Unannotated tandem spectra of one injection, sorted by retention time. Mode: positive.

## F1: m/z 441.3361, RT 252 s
95.0859 [74]
107.0859 [73]
109.1014 [78]
119.0858 [61]
121.1013 [74]
133.1012 [100]
145.1012 [53]
147.1165 [52]
159.1169 [68]
161.1326 [60]

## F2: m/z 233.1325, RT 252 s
91.0546 [100]
92.0579 [5]
105.0701 [6]
117.0700 [7]
129.0699 [63]
130.0731 [5]
155.0854 [17]
191.0854 [3]
205.1009 [7]
233.1323 [18]

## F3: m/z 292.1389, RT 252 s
55.0549 [21]
81.0702 [30]
91.0546 [23]
95.0494 [21]
95.0859 [23]
107.0856 [25]
119.0855 [23]
149.0961 [28]
275.1994 [19]
292.1391 [100]

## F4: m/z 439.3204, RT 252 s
95.0860 [99]
107.0857 [86]
109.1016 [79]
119.0857 [69]
121.1011 [100]
133.1014 [96]
147.1168 [85]
159.1167 [87]
161.1324 [65]
173.1326 [71]

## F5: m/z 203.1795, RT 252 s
84.9602 [20]
95.0859 [75]
105.0702 [15]
107.0858 [20]
109.1015 [19]
121.1014 [25]
133.1012 [26]
147.1168 [39]
161.1325 [15]
203.1794 [100]

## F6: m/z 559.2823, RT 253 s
192.8650 [3]
269.2210 [2]
291.1355 [100]
292.1385 [15]
487.7514 [3]
530.1785 [3]

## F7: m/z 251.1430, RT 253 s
64.0207 [6]
64.0244 [15]
91.0546 [100]
105.0339 [8]
105.0702 [9]
117.0702 [31]
129.0699 [87]
131.0859 [12]
145.1012 [16]
155.0858 [7]

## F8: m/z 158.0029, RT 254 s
55.9351 [20]
74.9381 [6]
78.9976 [20]
97.0080 [27]
106.9922 [100]
115.9643 [16]
117.9597 [11]
125.0026 [88]
128.9509 [26]
135.9454 [12]

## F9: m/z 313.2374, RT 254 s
67.0548 [46]
69.0705 [68]
81.0704 [65]
93.0703 [83]
95.0859 [71]
109.1015 [44]
119.0857 [38]
121.1013 [100]
137.0960 [72]
139.1116 [45]

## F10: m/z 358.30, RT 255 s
285.0389 [6]
299.0548 [6]
300.0627 [5]
313.0340 [14]
315.0497 [8]
326.0416 [4]
328.0575 [57]
329.0288 [19]
343.0446 [11]
344.0523 [100]

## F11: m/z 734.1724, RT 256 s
328.0580 [7]
344.0525 [11]
359.0761 [100]
360.0809 [11]

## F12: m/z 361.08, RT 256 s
300.0586 [7]
314.0375 [15]
329.0611 [62]
330.0318 [19]
330.0644 [20]
331.0340 [9]
344.0499 [14]
345.0558 [100]
346.0579 [45]
361.0815 [36]

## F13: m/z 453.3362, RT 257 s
95.0860 [86]
107.0859 [98]
109.1014 [94]
119.0857 [80]
121.1014 [98]
133.1014 [100]
147.1168 [88]
159.1169 [89]
161.1325 [91]
175.1483 [74]

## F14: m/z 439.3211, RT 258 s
95.0859 [85]
107.0857 [88]
109.1015 [83]
119.0857 [70]
121.1014 [83]
133.1013 [100]
147.1169 [88]
159.1169 [92]
173.1322 [68]
185.1325 [68]

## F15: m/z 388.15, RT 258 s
55.0186 [22]
131.0493 [11]
135.0442 [43]
147.0441 [66]
148.0474 [9]
149.0234 [100]
150.0267 [14]
173.0598 [10]
177.0546 [69]
178.0581 [13]

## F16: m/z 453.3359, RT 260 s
81.0703 [55]
95.0858 [100]
107.0857 [67]
109.1015 [79]
119.0856 [58]
121.1013 [79]
133.1010 [55]
145.1013 [61]
147.1167 [65]
159.1163 [57]

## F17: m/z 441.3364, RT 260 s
95.0859 [100]
107.0857 [69]
109.1014 [89]
119.0857 [47]
121.1013 [73]
123.1169 [55]
133.1011 [75]
145.1010 [52]
147.1168 [47]
159.1167 [54]

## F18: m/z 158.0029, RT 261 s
55.9351 [17]
74.9380 [6]
78.9975 [19]
97.0079 [25]
106.9922 [100]
115.9642 [17]
117.9596 [11]
125.0026 [81]
128.9508 [21]
135.9453 [11]

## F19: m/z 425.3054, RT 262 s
81.0704 [75]
95.0859 [92]
109.1014 [84]
121.1014 [79]
133.1013 [90]
135.1169 [74]
147.1168 [100]
159.1168 [92]
161.1324 [89]
173.1323 [84]

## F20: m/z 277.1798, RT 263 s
57.0705 [14]
93.0702 [2]
121.1016 [3]
135.1169 [2]
179.1066 [11]
235.1691 [100]
236.1725 [11]
277.1795 [26]

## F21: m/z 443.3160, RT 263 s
81.0704 [68]
95.0859 [92]
99.0808 [100]
107.0859 [75]
109.1015 [80]
121.1013 [94]
133.1013 [90]
135.1169 [72]
147.1168 [77]
161.1324 [76]

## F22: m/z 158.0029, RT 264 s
55.9351 [17]
74.9381 [7]
78.9976 [20]
97.0080 [25]
106.9923 [100]
115.9643 [18]
117.9597 [13]
125.0027 [87]
128.9509 [21]
135.9454 [11]

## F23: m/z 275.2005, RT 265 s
55.0550 [49]
63.9541 [60]
91.0547 [46]
105.0703 [77]
107.0858 [48]
119.0857 [71]
133.1013 [75]
147.1169 [70]
149.0962 [53]
275.2002 [100]

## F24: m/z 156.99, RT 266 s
74.9381 [26]
78.9975 [18]
92.9484 [8]
97.0079 [30]
106.9922 [95]
110.0714 [3]
115.9642 [77]
125.0026 [100]
126.9556 [3]
133.9746 [14]

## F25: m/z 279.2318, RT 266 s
67.0548 [12]
69.0705 [9]
81.0703 [21]
93.0702 [9]
95.0859 [100]
107.0858 [11]
109.1013 [11]
121.1014 [11]
149.0232 [29]
261.2214 [9]

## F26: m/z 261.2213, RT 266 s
69.0705 [17]
81.0703 [20]
93.0703 [18]
95.0859 [100]
105.0702 [20]
107.0857 [29]
119.0857 [22]
121.1012 [19]
147.1165 [19]
261.2209 [56]

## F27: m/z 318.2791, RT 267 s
69.0704 [4]
81.0703 [4]
105.0699 [3]
109.1011 [3]
119.0858 [4]
170.1895 [5]
226.2164 [4]
300.2681 [100]
301.2715 [12]
318.2786 [95]

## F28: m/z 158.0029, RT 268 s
55.9351 [18]
74.9381 [8]
78.9976 [19]
97.0080 [28]
106.9922 [100]
115.9643 [20]
117.9597 [14]
125.0026 [91]
128.9509 [22]
135.9454 [12]

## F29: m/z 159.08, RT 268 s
55.9351 [67]
78.9975 [21]
97.0079 [36]
106.9922 [95]
117.9596 [49]
125.0026 [100]
128.9508 [82]
135.9453 [39]
146.9612 [25]
159.0803 [88]

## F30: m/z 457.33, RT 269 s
95.0859 [100]
107.0858 [91]
109.1015 [79]
119.0855 [90]
121.1013 [91]
133.1014 [86]
135.1168 [71]
145.1012 [86]
147.1169 [92]
161.1325 [86]

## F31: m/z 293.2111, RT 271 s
64.0265 [46]
67.0549 [50]
71.0861 [84]
93.0704 [52]
95.0860 [48]
99.0809 [51]
107.0495 [53]
151.1117 [100]
163.1117 [63]
177.1274 [61]

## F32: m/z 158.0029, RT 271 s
55.9351 [16]
74.9381 [8]
78.9976 [19]
97.0080 [26]
106.9923 [100]
115.9643 [21]
117.9597 [14]
125.0027 [89]
128.9509 [21]
135.9454 [11]

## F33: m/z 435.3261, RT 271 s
95.0860 [91]
107.0858 [83]
109.1015 [88]
119.0858 [100]
121.1013 [84]
133.1013 [91]
147.1168 [80]
159.1168 [88]
173.1327 [72]
435.3257 [94]

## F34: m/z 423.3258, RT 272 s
85.0652 [73]
95.0859 [73]
97.0651 [100]
107.0858 [92]
109.1015 [69]
119.0857 [62]
121.1013 [63]
133.1012 [71]
159.1168 [76]
161.1325 [88]

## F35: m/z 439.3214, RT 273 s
85.0653 [85]
95.0858 [100]
107.0857 [81]
109.1015 [66]
121.0649 [86]
121.1013 [85]
133.1012 [71]
161.1325 [77]
173.1326 [65]
259.1693 [72]

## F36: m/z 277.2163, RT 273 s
67.0549 [44]
79.0547 [52]
81.0704 [60]
93.0703 [100]
95.0859 [66]
107.0858 [74]
121.1013 [63]
135.1168 [67]
149.1324 [35]
277.2148 [38]

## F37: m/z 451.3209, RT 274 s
95.0859 [78]
107.0858 [75]
109.1013 [78]
119.0856 [66]
121.1013 [76]
133.1012 [87]
159.1168 [84]
171.1165 [63]
173.1324 [100]
175.1481 [91]

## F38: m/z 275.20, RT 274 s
64.0133 [12]
95.0859 [9]
105.0701 [11]
119.0857 [10]
133.1012 [12]
147.1170 [8]
161.1327 [7]
229.1950 [61]
230.1983 [9]
275.2005 [100]

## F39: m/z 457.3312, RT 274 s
85.0653 [91]
95.0859 [91]
107.0859 [71]
109.1015 [65]
121.1014 [100]
133.1012 [82]
147.1168 [74]
159.1168 [72]
161.1325 [79]
187.1484 [67]

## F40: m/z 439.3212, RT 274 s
85.0653 [81]
95.0859 [100]
107.0859 [85]
109.1015 [80]
121.0650 [90]
121.1014 [84]
133.1013 [78]
147.1168 [69]
161.1326 [65]
259.1693 [67]

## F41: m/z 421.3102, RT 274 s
85.0653 [100]
95.0859 [58]
107.0858 [51]
109.1014 [55]
121.1013 [58]
133.1012 [56]
145.1012 [52]
159.1168 [64]
173.1326 [48]
421.3095 [68]

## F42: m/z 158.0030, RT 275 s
55.9351 [17]
74.9381 [8]
78.9976 [21]
97.0080 [26]
106.9923 [100]
115.9643 [22]
117.9597 [14]
125.0027 [90]
128.9509 [21]
135.9454 [11]

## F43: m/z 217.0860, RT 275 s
129.0700 [41]
131.0856 [25]
141.0699 [27]
157.0110 [18]
157.0649 [63]
159.0805 [25]
169.0647 [23]
187.0754 [100]
199.0755 [38]
217.0860 [51]

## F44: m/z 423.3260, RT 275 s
85.0652 [99]
95.0859 [89]
107.0858 [83]
109.1014 [100]
121.1013 [90]
133.1012 [82]
145.1011 [70]
147.1168 [71]
159.1169 [77]
173.1324 [73]

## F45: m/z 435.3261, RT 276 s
95.0860 [100]
107.0859 [47]
109.1015 [56]
119.0858 [36]
121.1015 [33]
159.1170 [34]
161.1326 [40]
201.1638 [94]
420.3023 [31]
435.3260 [80]

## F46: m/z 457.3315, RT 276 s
64.0525 [66]
95.0858 [85]
107.0858 [70]
109.1014 [80]
119.0856 [73]
121.1013 [100]
133.1012 [79]
135.1168 [65]
147.1167 [69]
159.1167 [71]

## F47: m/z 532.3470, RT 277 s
391.2682 [4]
392.2731 [1]
405.2851 [1]
418.2787 [1]
504.3519 [14]
505.3557 [3]
514.3394 [1]
532.3472 [100]

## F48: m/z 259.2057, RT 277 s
95.0860 [45]
145.1011 [27]
161.1326 [27]
171.1168 [65]
175.1481 [53]
177.1274 [32]
185.1324 [27]
203.1430 [100]
241.1947 [38]
259.2056 [77]

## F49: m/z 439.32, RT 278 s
64.0938 [58]
95.0859 [94]
107.0857 [78]
109.1014 [100]
121.1013 [87]
133.1012 [81]
135.1168 [64]
147.1168 [77]
161.1322 [67]
173.1327 [58]

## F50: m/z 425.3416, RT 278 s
81.0704 [54]
95.0859 [100]
107.0858 [63]
109.1014 [76]
121.1012 [56]
133.1013 [51]
135.1168 [49]
147.1169 [51]
159.1168 [44]
187.1481 [44]

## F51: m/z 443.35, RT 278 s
81.0704 [70]
95.0859 [91]
107.0859 [65]
109.1015 [100]
119.0857 [41]
121.1014 [68]
123.1171 [43]
133.1011 [48]
147.1169 [44]
189.1637 [50]

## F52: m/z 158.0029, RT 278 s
55.9351 [15]
74.9381 [8]
78.9975 [19]
97.0079 [29]
106.9922 [100]
115.9642 [22]
117.9596 [16]
125.0026 [89]
128.9508 [19]
135.9452 [9]

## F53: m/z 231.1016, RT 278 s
58.0658 [29]
141.0698 [58]
143.0855 [75]
157.0647 [20]
169.0647 [55]
171.0803 [98]
173.0596 [72]
187.0752 [49]
199.0753 [100]
201.0909 [80]

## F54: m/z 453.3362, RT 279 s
83.0496 [57]
95.0859 [100]
107.0859 [71]
109.1015 [84]
119.0857 [57]
121.1014 [76]
133.1013 [70]
159.1171 [54]
161.1325 [55]
173.1325 [62]

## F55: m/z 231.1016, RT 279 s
141.0698 [63]
143.0855 [86]
169.0647 [57]
171.0804 [100]
172.0837 [25]
173.0597 [75]
187.0752 [48]
199.0753 [97]
200.0786 [28]
201.0911 [73]

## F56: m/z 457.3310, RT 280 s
83.0496 [100]
85.0651 [55]
95.0859 [67]
107.0857 [51]
109.1013 [63]
119.0857 [45]
121.1013 [50]
133.1012 [46]
147.1167 [45]
161.1323 [54]

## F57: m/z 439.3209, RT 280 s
85.0651 [78]
95.0858 [100]
107.0858 [76]
109.1014 [77]
119.0856 [78]
121.1012 [71]
133.1011 [81]
147.1167 [69]
161.1323 [69]
173.1324 [74]

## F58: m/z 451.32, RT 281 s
69.0705 [75]
95.0858 [86]
107.0858 [79]
119.0857 [75]
121.1014 [78]
133.1012 [100]
145.1013 [81]
159.1168 [78]
161.1322 [74]
173.1324 [73]

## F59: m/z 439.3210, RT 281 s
64.0488 [78]
85.0653 [86]
95.0860 [98]
107.0859 [88]
109.1014 [90]
133.1012 [100]
147.1167 [90]
161.1326 [80]
173.1326 [88]
175.1481 [80]

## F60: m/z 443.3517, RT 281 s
64.0230 [64]
81.0704 [84]
95.0859 [100]
107.0858 [80]
109.1013 [96]
119.0855 [63]
121.1013 [90]
133.1012 [79]
147.1169 [73]
161.1326 [74]

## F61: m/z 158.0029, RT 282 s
55.9351 [14]
74.9380 [8]
78.9975 [20]
97.0079 [27]
106.9922 [100]
115.9642 [21]
117.9596 [14]
125.0026 [92]
128.9508 [19]
135.9453 [9]

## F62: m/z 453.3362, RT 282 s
95.0859 [95]
107.0857 [95]
109.1015 [88]
119.0858 [81]
121.1013 [96]
133.1012 [100]
147.1169 [97]
159.1168 [92]
161.1323 [80]
187.1480 [77]

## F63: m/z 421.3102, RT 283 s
85.0652 [89]
95.0859 [63]
107.0858 [73]
121.1012 [65]
133.1012 [100]
137.0961 [75]
149.0959 [71]
159.1167 [74]
173.1323 [77]
421.3095 [93]

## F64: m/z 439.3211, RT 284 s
85.0653 [68]
95.0859 [76]
107.0858 [68]
109.1014 [75]
121.1014 [70]
133.1014 [65]
135.0805 [57]
137.0961 [100]
147.1168 [55]
161.1325 [59]

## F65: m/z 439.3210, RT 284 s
85.0653 [87]
95.0859 [99]
107.0858 [91]
109.1014 [91]
121.1012 [87]
133.1012 [95]
147.1168 [84]
161.1326 [86]
173.1323 [100]
187.1481 [82]

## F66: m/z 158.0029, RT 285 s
55.9351 [15]
74.9381 [9]
78.9976 [19]
97.0080 [29]
106.9923 [100]
115.9643 [24]
117.9597 [17]
125.0027 [94]
128.9509 [18]
135.9454 [9]

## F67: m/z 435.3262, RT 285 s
95.0859 [72]
107.0858 [74]
109.1014 [77]
121.1014 [82]
133.1012 [81]
145.1012 [58]
159.1169 [65]
173.1325 [60]
199.1480 [62]
435.3257 [100]

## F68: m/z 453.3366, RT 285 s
95.0860 [70]
107.0858 [72]
109.1015 [71]
121.1013 [89]
133.1013 [87]
147.1167 [100]
159.1169 [84]
161.1324 [89]
173.1324 [76]
175.1479 [66]

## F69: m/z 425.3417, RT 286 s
81.0704 [65]
95.0859 [100]
99.0808 [47]
107.0859 [67]
109.1015 [96]
121.1014 [75]
123.1169 [58]
133.1013 [61]
135.1169 [54]
159.1168 [40]

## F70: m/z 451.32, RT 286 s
95.0859 [99]
107.0858 [91]
109.1015 [98]
119.0858 [74]
121.1014 [86]
133.1013 [100]
147.1169 [76]
159.1168 [73]
161.1325 [68]
173.1326 [79]

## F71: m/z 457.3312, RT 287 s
95.0860 [88]
107.0858 [73]
109.1015 [56]
119.0856 [62]
121.1014 [80]
133.1013 [100]
135.1169 [55]
147.1168 [75]
161.1324 [58]
175.1485 [56]

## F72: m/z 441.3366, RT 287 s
85.0653 [100]
95.0860 [67]
107.0859 [66]
109.1014 [51]
121.1014 [79]
133.1013 [56]
135.1169 [57]
147.1170 [71]
161.1325 [60]
187.1481 [58]

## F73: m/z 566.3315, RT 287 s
391.2695 [2]
418.2769 [1]
425.2523 [6]
452.2635 [1]
467.2995 [2]
538.3364 [19]
539.3400 [3]
548.3213 [1]
566.3317 [100]

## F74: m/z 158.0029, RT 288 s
55.9351 [15]
74.9381 [8]
78.9975 [18]
97.0080 [29]
106.9922 [100]
115.9643 [23]
117.9597 [16]
125.0026 [91]
128.9508 [18]
135.9454 [9]

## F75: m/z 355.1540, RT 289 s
105.0702 [5]
131.0492 [21]
133.0648 [36]
135.0441 [100]
149.0600 [9]
161.0597 [24]
173.0597 [22]
174.0645 [5]
186.0681 [7]
187.0750 [16]

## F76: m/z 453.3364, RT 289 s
95.0859 [85]
107.0858 [73]
109.1014 [86]
121.1013 [100]
133.1011 [92]
135.1168 [73]
147.1169 [79]
159.1168 [82]
161.1324 [73]
173.1326 [82]

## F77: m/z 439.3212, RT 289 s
69.0705 [60]
85.0652 [100]
95.0859 [95]
109.1015 [59]
119.0857 [56]
121.1013 [65]
133.1012 [68]
147.1167 [63]
173.1324 [69]
187.1480 [66]

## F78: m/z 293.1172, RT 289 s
105.0701 [9]
121.0649 [15]
131.0492 [62]
133.0648 [100]
135.0440 [16]
149.0597 [23]
161.0596 [91]
235.1115 [10]
263.1065 [11]
293.1166 [11]

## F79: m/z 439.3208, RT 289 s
85.0652 [100]
95.0859 [83]
107.0858 [62]
109.1014 [64]
119.0857 [63]
121.1013 [70]
133.1011 [90]
147.1168 [67]
173.1324 [72]
187.1479 [64]

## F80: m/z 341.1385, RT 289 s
63.9525 [15]
135.0442 [100]
136.0526 [13]
149.0599 [27]
161.0600 [9]
173.0598 [37]
187.0754 [15]
204.0789 [11]
326.1139 [10]
341.1383 [59]

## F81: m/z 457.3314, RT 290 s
83.0498 [100]
85.0654 [36]
95.0860 [36]
107.0859 [25]
109.1015 [28]
119.0859 [30]
121.1012 [27]
133.1012 [36]
147.1167 [27]
187.1484 [25]

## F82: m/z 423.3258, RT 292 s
85.0653 [72]
95.0859 [94]
107.0859 [76]
109.1015 [83]
121.1014 [97]
133.1013 [100]
147.1168 [96]
159.1167 [68]
161.1324 [68]
173.1324 [65]

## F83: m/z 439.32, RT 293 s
95.0860 [89]
107.0858 [85]
109.1015 [82]
119.0857 [81]
121.1012 [100]
133.1012 [73]
147.1167 [75]
159.1169 [71]
161.1326 [63]
173.1325 [72]

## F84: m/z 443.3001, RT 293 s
67.0548 [79]
69.0705 [40]
79.0547 [41]
81.0704 [95]
93.0703 [70]
95.0859 [84]
107.0858 [51]
109.1014 [38]
121.1013 [100]
135.1168 [68]

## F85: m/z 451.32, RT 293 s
95.0859 [84]
107.0857 [64]
109.1013 [64]
119.0858 [61]
121.1013 [65]
133.1013 [80]
159.1167 [66]
173.1327 [94]
175.1483 [100]
187.1482 [61]

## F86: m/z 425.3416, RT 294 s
81.0703 [84]
95.0859 [100]
107.0858 [73]
109.1014 [86]
119.0856 [51]
121.1013 [76]
133.1010 [61]
135.1166 [56]
147.1169 [44]
189.1637 [42]

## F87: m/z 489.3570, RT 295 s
95.0859 [86]
109.1013 [68]
121.1014 [88]
133.1013 [61]
135.1168 [65]
147.1169 [64]
161.1326 [90]
175.1480 [99]
187.1481 [78]
189.1638 [100]

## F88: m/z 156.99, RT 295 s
63.9634 [3]
74.9381 [32]
78.9975 [17]
92.9485 [10]
97.0079 [29]
106.9922 [86]
115.9642 [100]
125.0026 [93]
126.9554 [2]
133.9746 [16]

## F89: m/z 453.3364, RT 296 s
63.9887 [79]
95.0859 [100]
107.0858 [85]
109.1015 [90]
121.1014 [94]
133.1013 [92]
145.1013 [75]
159.1167 [79]
161.1323 [79]
187.1479 [75]

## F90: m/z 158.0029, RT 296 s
55.9351 [15]
74.9381 [10]
78.9975 [19]
97.0079 [31]
106.9922 [97]
115.9642 [27]
117.9597 [18]
125.0026 [100]
128.9508 [16]
135.9453 [9]

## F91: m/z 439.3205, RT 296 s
95.0858 [100]
107.0857 [64]
109.1014 [83]
119.0856 [62]
121.1013 [77]
133.1012 [73]
135.1166 [61]
147.1168 [58]
159.1167 [69]
161.1322 [65]

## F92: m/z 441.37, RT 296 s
81.0704 [53]
95.0859 [100]
107.0858 [56]
109.1016 [97]
121.1013 [83]
123.1170 [50]
133.1012 [56]
135.1169 [72]
147.1167 [57]
161.1324 [57]

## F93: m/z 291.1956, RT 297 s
71.0861 [100]
95.0495 [17]
95.0859 [20]
99.0808 [69]
151.1118 [25]
175.1119 [19]
177.0910 [17]
193.1223 [27]
245.1897 [18]
291.1950 [19]

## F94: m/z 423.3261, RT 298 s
95.0859 [100]
107.0859 [84]
109.1015 [97]
121.1014 [91]
145.1012 [85]
159.1168 [84]
161.1325 [82]
187.1481 [95]
199.1483 [79]
201.1638 [83]

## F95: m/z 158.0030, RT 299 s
55.9351 [12]
74.9381 [11]
78.9976 [19]
97.0080 [32]
106.9923 [99]
115.9643 [32]
117.9597 [21]
125.0027 [100]
128.9509 [15]
135.9454 [7]

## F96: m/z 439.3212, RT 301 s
95.0859 [100]
107.0859 [67]
109.1015 [68]
119.0858 [50]
121.1013 [82]
133.1011 [81]
135.1168 [48]
147.1167 [75]
161.1324 [70]
175.1480 [45]

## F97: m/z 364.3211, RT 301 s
88.0762 [8]
91.0547 [100]
102.0917 [5]
118.0865 [6]
242.2477 [12]
254.2477 [3]
256.2634 [54]
257.2667 [5]
272.2583 [34]
364.3209 [26]

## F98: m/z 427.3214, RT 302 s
95.0859 [41]
107.0859 [40]
109.1016 [32]
119.0857 [28]
121.1014 [46]
133.1013 [100]
147.1169 [40]
159.1168 [32]
161.1325 [59]
187.1481 [31]

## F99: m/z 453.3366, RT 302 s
95.0860 [100]
107.0861 [68]
109.1015 [80]
119.0859 [72]
121.1015 [88]
133.1015 [91]
145.1013 [58]
147.1171 [72]
159.1168 [66]
161.1326 [60]

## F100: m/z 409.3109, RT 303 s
95.0861 [97]
107.0860 [72]
109.1016 [97]
121.1015 [82]
159.1170 [83]
161.1327 [100]
173.1326 [75]
187.1484 [99]
201.1641 [82]
205.1589 [84]

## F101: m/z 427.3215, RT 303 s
95.0861 [36]
107.0860 [38]
109.1016 [31]
121.1015 [41]
133.1014 [100]
147.1170 [37]
161.1327 [67]
175.1484 [26]
187.1484 [29]
201.1641 [26]

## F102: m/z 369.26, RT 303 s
63.9675 [47]
95.0861 [6]
131.0492 [5]
135.0443 [100]
149.0241 [4]
161.0609 [4]
175.1484 [5]
189.0054 [5]
215.0710 [11]
369.2618 [39]

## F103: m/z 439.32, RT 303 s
95.0861 [98]
107.0862 [81]
109.1017 [100]
119.0860 [66]
121.1016 [89]
133.1016 [75]
135.1173 [66]
147.1172 [76]
159.1172 [62]
161.1327 [64]

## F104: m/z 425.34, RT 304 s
85.0654 [91]
95.0861 [98]
107.0860 [73]
121.1015 [100]
133.1014 [93]
147.1171 [81]
161.1328 [80]
173.1328 [96]
187.1484 [90]
201.1642 [74]

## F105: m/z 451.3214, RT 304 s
95.0861 [100]
107.0860 [90]
109.1017 [89]
119.0859 [78]
133.1015 [99]
145.1014 [77]
147.1171 [91]
159.1170 [92]
173.1328 [94]
187.1485 [73]

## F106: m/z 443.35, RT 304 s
85.0654 [59]
95.0860 [100]
107.0860 [68]
109.1015 [73]
121.1015 [71]
133.1014 [60]
135.1170 [51]
147.1170 [55]
161.1328 [49]
187.1484 [51]

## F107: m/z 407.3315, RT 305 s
95.0860 [100]
107.0860 [49]
109.1015 [55]
145.1013 [49]
159.1170 [55]
173.1327 [63]
187.1483 [53]
201.1640 [58]
215.1795 [64]
407.3314 [84]

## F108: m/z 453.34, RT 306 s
95.0859 [92]
107.0858 [83]
109.1015 [92]
119.0857 [68]
121.1014 [100]
133.1012 [80]
147.1168 [74]
159.1167 [73]
161.1327 [71]
173.1325 [63]

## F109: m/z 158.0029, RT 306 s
55.9351 [12]
74.9381 [13]
76.9335 [8]
78.9976 [18]
97.0080 [31]
106.9923 [95]
115.9644 [33]
117.9598 [22]
125.0027 [100]
128.9509 [14]

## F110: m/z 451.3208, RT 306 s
95.0860 [74]
107.0859 [83]
119.0858 [71]
121.1014 [80]
133.1013 [82]
145.1013 [66]
147.1169 [75]
159.1169 [100]
161.1326 [68]
173.1326 [80]

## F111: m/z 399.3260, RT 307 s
95.0861 [48]
107.0860 [50]
109.1016 [39]
119.0858 [70]
121.1016 [46]
133.1014 [100]
147.1170 [46]
161.1326 [44]
179.1068 [85]
193.1224 [37]

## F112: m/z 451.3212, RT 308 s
95.0859 [83]
107.0859 [82]
119.0858 [85]
121.1013 [86]
133.1013 [88]
145.1012 [70]
147.1167 [68]
159.1169 [100]
161.1324 [67]
173.1324 [88]

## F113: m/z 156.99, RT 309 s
64.0725 [2]
74.9381 [30]
78.9975 [13]
92.9484 [9]
97.0079 [21]
102.0915 [2]
106.9922 [71]
115.9642 [100]
125.0026 [73]
133.9746 [16]

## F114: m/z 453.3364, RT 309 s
83.0497 [74]
95.0859 [100]
107.0857 [73]
109.1015 [89]
119.0857 [63]
121.1014 [71]
133.1014 [61]
147.1169 [53]
159.1168 [65]
201.1637 [55]

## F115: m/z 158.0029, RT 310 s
55.9351 [12]
74.9381 [12]
78.9975 [18]
97.0080 [31]
106.9922 [96]
115.9643 [33]
117.9597 [23]
125.0026 [100]
128.9508 [15]
135.9453 [7]

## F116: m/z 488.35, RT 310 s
95.0858 [76]
107.0858 [78]
109.1014 [64]
119.0857 [55]
121.1014 [100]
133.1012 [72]
135.1168 [57]
147.1166 [65]
161.1325 [71]
173.1322 [56]

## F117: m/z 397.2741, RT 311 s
95.0859 [13]
107.0858 [20]
119.0857 [67]
121.1014 [16]
133.1013 [53]
147.1169 [15]
161.0960 [18]
173.1322 [12]
179.1066 [100]
193.1223 [37]

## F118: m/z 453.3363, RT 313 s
95.0859 [59]
107.0858 [74]
109.1015 [57]
119.0858 [61]
121.1015 [63]
133.1013 [100]
135.1167 [46]
147.1166 [50]
159.1167 [42]
173.1326 [42]

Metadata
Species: Euphorbiaceae
Instrument: Q-Exactive Plus
Preparation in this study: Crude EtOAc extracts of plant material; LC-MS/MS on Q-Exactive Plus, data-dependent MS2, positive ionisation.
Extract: ethyl acetate
Method: Q-Exactive Plus, ddMS2, positive mode
Setting: New Caledonia
Material: plant crude extract
Data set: New Caledonian Euphorbiaceae part2
Accession: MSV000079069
